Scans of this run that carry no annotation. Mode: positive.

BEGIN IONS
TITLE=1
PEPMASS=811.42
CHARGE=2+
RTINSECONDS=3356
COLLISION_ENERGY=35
666.36 15
667.11 4
679.87 17
680.51 47
681.35 5
722.76 15
723.47 4
728.83 3
736.79 100
737.51 31
788.48 26
789.57 3
793.57 7
801.93 9
994.38 4
995.47 4
1065.37 5
1066.45 8
1164.61 13
1165.62 20
1166.74 4
1222.61 8
END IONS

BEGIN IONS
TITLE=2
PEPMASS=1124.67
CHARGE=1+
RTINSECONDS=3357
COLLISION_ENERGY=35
994.70 4
995.62 6
1038.70 3
1065.72 42
1066.68 100
1096.70 3
1105.73 10
1106.71 25
END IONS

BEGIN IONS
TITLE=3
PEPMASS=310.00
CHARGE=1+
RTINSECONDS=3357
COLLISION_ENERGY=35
177.00 5
202.11 10
203.96 20
208.08 4
209.20 8
210.15 3
244.07 30
245.20 10
246.03 58
247.10 9
267.90 53
281.08 5
282.03 100
END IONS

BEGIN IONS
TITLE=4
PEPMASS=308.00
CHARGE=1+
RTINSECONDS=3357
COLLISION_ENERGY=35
175.03 8
180.14 3
202.03 29
208.09 8
209.14 8
238.05 4
244.05 87
245.15 13
265.99 55
279.99 100
END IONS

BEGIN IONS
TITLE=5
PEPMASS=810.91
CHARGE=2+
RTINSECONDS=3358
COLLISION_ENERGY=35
308.17 3
665.80 9
666.45 7
680.04 52
680.96 6
722.43 10
723.16 7
727.84 6
736.60 100
737.43 14
788.09 22
793.56 8
801.87 4
994.55 5
1065.53 11
1066.50 4
1164.55 20
1165.59 9
1221.62 8
1222.60 5
END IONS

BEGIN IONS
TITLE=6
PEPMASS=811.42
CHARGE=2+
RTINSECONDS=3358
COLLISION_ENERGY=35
666.19 10
680.20 46
681.07 9
722.50 6
723.13 7
736.65 100
737.53 26
787.85 6
788.65 18
793.29 6
794.11 6
801.79 5
994.50 3
995.52 4
1065.50 6
1066.52 4
1164.57 13
1165.56 13
1166.55 4
1221.64 5
1222.63 6
END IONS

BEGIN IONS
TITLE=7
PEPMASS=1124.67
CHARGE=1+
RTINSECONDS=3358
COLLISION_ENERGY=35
995.64 7
1038.61 4
1065.59 32
1066.61 100
1096.74 3
1105.67 6
1106.65 27
END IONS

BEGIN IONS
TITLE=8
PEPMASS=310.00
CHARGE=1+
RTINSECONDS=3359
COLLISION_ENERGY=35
177.04 7
202.06 11
204.01 20
208.03 6
209.06 7
210.11 3
211.08 4
239.93 3
244.13 30
245.20 6
246.05 63
247.04 8
267.93 58
282.01 100
END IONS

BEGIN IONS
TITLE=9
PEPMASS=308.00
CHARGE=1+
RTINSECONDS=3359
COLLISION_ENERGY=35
175.06 10
201.99 30
208.13 6
209.11 9
244.05 83
245.16 12
266.06 53
280.05 100
END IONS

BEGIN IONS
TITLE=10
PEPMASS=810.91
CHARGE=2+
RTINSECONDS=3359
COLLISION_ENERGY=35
666.11 11
679.90 31
680.52 22
722.58 11
727.98 4
736.59 100
737.53 9
788.12 15
793.14 6
793.90 3
801.72 4
994.40 4
1065.47 8
1066.48 4
1164.55 18
1165.51 8
1221.59 8
1222.44 3
END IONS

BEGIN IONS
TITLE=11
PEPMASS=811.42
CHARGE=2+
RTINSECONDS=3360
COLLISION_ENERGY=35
666.35 13
680.24 48
681.03 11
722.82 15
727.77 4
736.68 100
737.59 24
788.28 20
789.08 5
793.26 6
794.07 5
801.76 6
994.50 4
1065.50 6
1066.50 5
1164.61 11
1165.58 16
1166.67 4
1221.59 4
1222.54 4
1223.60 4
END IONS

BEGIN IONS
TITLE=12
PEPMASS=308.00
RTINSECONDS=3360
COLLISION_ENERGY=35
175.00 9
180.13 4
202.01 31
208.17 9
209.11 11
238.07 3
244.03 82
245.09 13
265.94 52
280.13 100
END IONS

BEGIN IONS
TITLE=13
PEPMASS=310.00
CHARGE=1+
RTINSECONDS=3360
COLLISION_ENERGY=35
174.95 3
176.92 7
201.98 8
204.01 19
208.10 6
209.12 7
211.09 3
244.09 27
245.05 6
246.11 62
247.06 10
267.86 56
282.01 100
END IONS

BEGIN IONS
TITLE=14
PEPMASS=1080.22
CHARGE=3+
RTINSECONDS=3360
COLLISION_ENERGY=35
510.27 5
559.27 11
608.76 6
694.30 7
720.57 15
722.95 7
725.50 12
729.49 14
738.48 16
797.62 6
801.63 13
811.27 6
835.61 33
848.64 17
864.50 8
879.49 100
890.73 7
897.76 5
933.70 23
964.49 50
967.16 15
982.57 10
992.74 12
993.65 5
1010.52 70
1037.71 20
1053.74 99
1063.56 6
END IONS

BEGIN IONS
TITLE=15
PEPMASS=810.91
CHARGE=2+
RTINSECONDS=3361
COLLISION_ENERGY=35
308.20 4
456.26 3
665.88 11
666.52 10
680.11 75
680.98 6
722.60 21
727.74 7
736.36 100
737.03 77
788.15 33
792.90 4
793.52 13
801.73 6
994.53 6
1065.57 12
1066.53 6
1164.53 28
1165.51 14
1221.59 12
1222.65 6
END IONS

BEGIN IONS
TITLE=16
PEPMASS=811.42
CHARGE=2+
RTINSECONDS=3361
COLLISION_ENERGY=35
666.13 10
680.19 49
681.04 8
722.39 7
723.17 8
728.06 6
736.67 100
737.49 16
788.22 19
789.05 3
793.66 7
801.88 8
994.42 4
1065.54 8
1066.53 4
1164.55 17
1165.56 12
1166.54 3
1221.63 6
1222.58 6
END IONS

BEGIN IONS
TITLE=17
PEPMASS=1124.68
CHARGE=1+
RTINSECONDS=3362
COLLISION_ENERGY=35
994.62 7
995.64 7
1037.74 4
1038.78 4
1065.64 100
1066.66 94
1095.66 3
1096.66 4
1105.66 24
1106.65 25
END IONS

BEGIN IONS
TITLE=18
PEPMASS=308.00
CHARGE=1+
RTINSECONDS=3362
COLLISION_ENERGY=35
175.01 9
201.95 26
208.03 8
209.04 7
238.10 3
244.03 74
245.10 11
265.96 44
280.09 100
END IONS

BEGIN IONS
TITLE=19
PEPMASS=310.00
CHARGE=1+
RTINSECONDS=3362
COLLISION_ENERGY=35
177.12 6
202.06 10
203.42 3
204.12 16
208.09 4
209.13 6
210.10 3
211.09 4
244.07 27
245.28 11
246.11 58
247.09 7
267.94 54
281.02 5
282.01 100
END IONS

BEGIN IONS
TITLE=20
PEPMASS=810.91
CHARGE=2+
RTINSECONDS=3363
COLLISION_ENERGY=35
308.25 3
439.28 4
456.32 3
666.16 20
671.50 3
679.81 46
680.51 48
722.63 22
727.76 7
736.32 100
736.98 90
788.12 28
788.99 4
792.78 5
793.53 13
801.80 6
994.43 8
1065.43 14
1066.51 6
1164.51 28
1165.55 16
1221.55 11
1222.64 8
END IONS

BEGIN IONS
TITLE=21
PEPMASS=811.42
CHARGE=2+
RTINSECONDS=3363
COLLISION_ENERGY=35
308.34 3
456.27 4
666.15 19
680.12 69
680.98 14
722.42 5
723.17 17
727.68 6
728.59 4
736.38 69
737.11 100
788.18 26
788.98 8
793.03 5
793.70 11
801.77 9
994.37 4
995.50 4
1065.51 11
1066.48 7
1164.56 20
1165.56 16
1166.69 4
1221.52 6
1222.66 7
END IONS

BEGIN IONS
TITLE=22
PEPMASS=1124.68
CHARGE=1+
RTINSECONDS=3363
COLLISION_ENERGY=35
994.69 5
995.65 7
1038.66 3
1065.61 75
1066.65 100
1096.78 3
1105.68 17
1106.66 23
END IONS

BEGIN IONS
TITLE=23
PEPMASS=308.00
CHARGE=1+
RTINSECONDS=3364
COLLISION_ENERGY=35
174.95 9
201.98 29
208.17 8
209.17 8
244.04 97
245.12 14
265.93 58
280.04 100
END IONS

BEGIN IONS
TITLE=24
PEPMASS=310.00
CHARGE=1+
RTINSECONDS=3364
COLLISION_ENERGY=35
177.08 5
201.96 10
204.04 16
208.08 5
209.12 5
244.08 27
245.20 5
246.07 52
247.06 9
268.06 50
282.00 100
END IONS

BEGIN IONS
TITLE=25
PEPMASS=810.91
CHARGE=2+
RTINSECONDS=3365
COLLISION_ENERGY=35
666.13 12
679.90 33
680.58 23
722.34 8
723.20 7
727.75 6
736.58 100
737.56 8
788.16 20
792.82 4
793.51 7
801.98 4
994.30 3
1065.45 7
1066.49 4
1164.53 15
1165.62 11
1221.62 9
1222.61 3
END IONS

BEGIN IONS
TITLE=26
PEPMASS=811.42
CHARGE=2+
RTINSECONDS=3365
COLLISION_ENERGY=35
665.96 7
666.63 8
679.86 21
680.49 35
722.76 14
727.93 4
736.68 100
737.49 16
788.24 16
789.01 6
793.23 7
794.09 7
801.77 6
1065.46 5
1066.59 5
1164.50 14
1165.57 13
1166.70 4
1221.58 5
1222.57 5
END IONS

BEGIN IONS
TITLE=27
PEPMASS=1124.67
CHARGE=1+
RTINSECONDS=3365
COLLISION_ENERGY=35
994.53 3
995.63 8
1038.67 4
1065.80 53
1066.72 100
1096.65 4
1105.76 10
1106.67 27
END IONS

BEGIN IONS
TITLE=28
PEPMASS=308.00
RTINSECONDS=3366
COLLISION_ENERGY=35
175.05 10
201.99 29
208.06 6
209.09 9
244.06 81
245.16 12
266.03 50
280.06 100
END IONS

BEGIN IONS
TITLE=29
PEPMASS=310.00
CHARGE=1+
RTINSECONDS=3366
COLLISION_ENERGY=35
177.06 6
201.98 11
204.01 17
208.05 4
209.13 8
225.04 3
244.10 31
245.04 6
246.05 63
247.07 9
268.01 63
282.04 100
END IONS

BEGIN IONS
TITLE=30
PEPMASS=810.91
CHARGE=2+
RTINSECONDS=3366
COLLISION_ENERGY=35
666.12 15
679.88 29
680.52 20
722.63 12
727.74 6
736.61 100
737.45 7
788.14 19
793.10 5
793.88 3
801.74 3
994.41 4
1065.52 7
1066.52 3
1164.59 18
1165.60 9
1221.59 7
1222.58 4
END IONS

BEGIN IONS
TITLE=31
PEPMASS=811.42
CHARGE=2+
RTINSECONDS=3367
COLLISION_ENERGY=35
308.25 4
666.26 13
667.04 3
680.24 47
681.04 11
722.77 15
723.51 4
728.13 5
736.79 100
737.54 33
788.33 16
789.09 8
793.20 4
793.98 8
802.07 8
994.52 5
995.55 4
1065.55 6
1066.51 8
1164.55 12
1165.54 17
1166.62 5
1221.72 5
1222.65 5
1223.71 3
END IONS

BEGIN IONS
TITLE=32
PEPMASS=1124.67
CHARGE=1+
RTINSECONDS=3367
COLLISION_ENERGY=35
994.65 8
995.73 6
1037.70 3
1038.65 3
1065.73 100
1066.64 85
1095.66 4
1105.71 22
1106.71 22
END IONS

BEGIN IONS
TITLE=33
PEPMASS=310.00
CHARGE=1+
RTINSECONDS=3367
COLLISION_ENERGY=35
177.03 6
202.00 10
203.97 20
208.05 5
209.17 6
211.14 3
244.09 27
245.12 6
246.03 61
247.08 7
267.86 54
282.11 100
END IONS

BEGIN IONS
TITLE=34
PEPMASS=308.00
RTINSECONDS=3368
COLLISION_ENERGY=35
174.93 10
180.04 4
202.00 29
208.08 7
209.14 9
244.02 93
245.16 13
265.91 50
280.04 100
END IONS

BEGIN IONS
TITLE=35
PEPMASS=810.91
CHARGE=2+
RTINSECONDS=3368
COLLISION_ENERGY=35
666.08 10
680.10 47
680.97 5
722.59 12
727.94 4
736.58 100
737.51 6
788.13 19
793.59 9
801.66 4
994.40 4
1065.51 9
1066.57 5
1164.57 17
1165.58 6
1221.54 5
END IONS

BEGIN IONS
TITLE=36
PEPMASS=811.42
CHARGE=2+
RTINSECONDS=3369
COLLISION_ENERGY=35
308.28 3
666.47 12
680.21 40
680.96 12
722.88 15
723.68 5
727.77 4
728.59 4
736.75 100
737.52 32
788.48 22
793.24 6
793.97 5
802.22 5
994.39 4
995.52 4
1065.55 5
1066.61 6
1164.60 11
1165.61 17
1166.53 6
1221.64 4
1222.59 6
END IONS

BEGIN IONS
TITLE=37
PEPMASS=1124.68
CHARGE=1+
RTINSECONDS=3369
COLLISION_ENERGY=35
995.66 8
1038.65 4
1065.86 45
1066.70 100
1096.78 3
1105.73 8
1106.72 25
END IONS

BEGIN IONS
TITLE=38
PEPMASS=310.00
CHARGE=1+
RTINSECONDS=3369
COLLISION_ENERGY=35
202.04 8
204.08 18
208.12 4
209.13 7
210.14 3
239.93 3
244.09 26
245.14 7
246.07 52
247.11 7
267.91 55
282.03 100
END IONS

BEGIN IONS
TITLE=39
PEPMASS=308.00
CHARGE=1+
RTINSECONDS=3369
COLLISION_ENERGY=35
175.02 9
180.17 4
202.08 27
208.04 6
209.12 9
244.10 83
245.14 11
265.98 51
280.00 100
END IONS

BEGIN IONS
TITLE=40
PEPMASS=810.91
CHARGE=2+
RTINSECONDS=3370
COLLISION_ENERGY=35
308.17 6
456.33 3
538.34 5
665.83 12
666.48 12
679.82 46
680.44 42
722.72 22
727.81 9
736.34 98
736.98 100
788.07 34
788.94 5
793.21 13
794.03 5
801.74 7
994.42 7
995.50 4
1065.46 13
1066.44 5
1164.54 28
1165.60 15
1166.49 4
1221.57 10
1222.56 9
END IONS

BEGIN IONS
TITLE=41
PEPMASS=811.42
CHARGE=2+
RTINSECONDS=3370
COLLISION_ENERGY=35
665.82 6
666.60 11
680.19 52
681.08 11
722.72 13
723.45 6
728.09 5
736.63 100
737.57 31
788.26 23
789.09 5
793.68 8
801.59 6
994.44 4
1065.57 7
1066.57 6
1164.57 12
1165.54 12
1166.52 4
1221.68 5
1222.60 6
END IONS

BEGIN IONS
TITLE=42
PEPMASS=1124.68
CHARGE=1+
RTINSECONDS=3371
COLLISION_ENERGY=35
995.76 6
1038.70 4
1065.67 40
1066.66 100
1096.73 4
1105.68 9
1106.70 26
END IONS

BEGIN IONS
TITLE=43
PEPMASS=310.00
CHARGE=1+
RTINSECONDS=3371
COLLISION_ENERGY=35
177.02 5
202.06 8
204.06 17
208.07 4
209.11 6
210.09 4
244.07 26
245.18 5
246.14 58
247.08 9
268.09 52
282.01 100
END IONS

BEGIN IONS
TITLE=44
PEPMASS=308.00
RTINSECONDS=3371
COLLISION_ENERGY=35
174.94 7
201.95 28
208.12 7
209.11 10
244.03 86
245.08 12
265.93 50
280.03 100
END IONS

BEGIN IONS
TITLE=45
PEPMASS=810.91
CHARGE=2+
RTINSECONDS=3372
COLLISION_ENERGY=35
308.15 4
666.02 19
679.79 40
680.51 42
722.64 22
723.55 4
727.60 7
736.37 100
737.01 79
788.14 30
792.81 4
793.69 13
801.61 8
994.51 6
995.63 3
1065.54 13
1066.52 6
1164.59 31
1165.60 15
1221.59 10
1222.59 8
END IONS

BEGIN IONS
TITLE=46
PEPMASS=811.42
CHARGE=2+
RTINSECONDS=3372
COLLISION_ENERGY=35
308.28 5
456.25 3
538.28 3
666.10 21
666.92 4
680.13 79
680.93 13
722.71 21
727.72 7
736.31 87
737.04 100
788.16 29
788.93 7
793.46 16
801.79 9
994.47 5
995.47 4
1065.45 11
1066.52 8
1164.56 28
1165.57 15
1166.57 5
1221.54 11
1222.60 8
END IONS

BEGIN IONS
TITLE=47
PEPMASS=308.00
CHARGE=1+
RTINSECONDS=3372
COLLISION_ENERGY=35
175.08 9
180.07 4
202.01 32
208.09 9
209.11 9
244.08 81
245.22 12
266.06 58
279.97 100
END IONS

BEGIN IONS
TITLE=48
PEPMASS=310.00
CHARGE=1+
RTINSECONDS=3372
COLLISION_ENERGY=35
177.12 6
202.02 10
204.00 19
208.15 5
209.20 7
244.07 31
245.32 13
246.08 50
247.07 8
267.92 56
281.26 7
282.03 100
END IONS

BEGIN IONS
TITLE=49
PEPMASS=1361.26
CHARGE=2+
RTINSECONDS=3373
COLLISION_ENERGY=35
1622.95 100
END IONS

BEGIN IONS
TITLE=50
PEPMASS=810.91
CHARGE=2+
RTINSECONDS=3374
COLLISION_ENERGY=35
665.78 9
666.58 5
679.82 29
680.58 23
722.34 7
723.12 10
727.72 5
736.58 100
737.43 15
788.11 18
793.15 6
794.07 6
801.83 4
994.52 5
1065.55 7
1066.63 3
1164.57 15
1165.59 11
1221.56 5
1222.60 5
END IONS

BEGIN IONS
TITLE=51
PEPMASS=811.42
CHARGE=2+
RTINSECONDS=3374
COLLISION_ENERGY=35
666.17 13
679.92 24
680.62 33
722.69 11
728.17 5
736.65 100
737.53 18
788.17 19
788.90 5
793.15 7
793.89 3
801.86 6
994.49 4
995.46 3
1065.55 7
1066.50 4
1164.60 12
1165.58 10
1166.56 4
1221.62 5
1222.60 4
END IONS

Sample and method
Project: Comparison of leaf metabolites among spinach varieties 2
Repository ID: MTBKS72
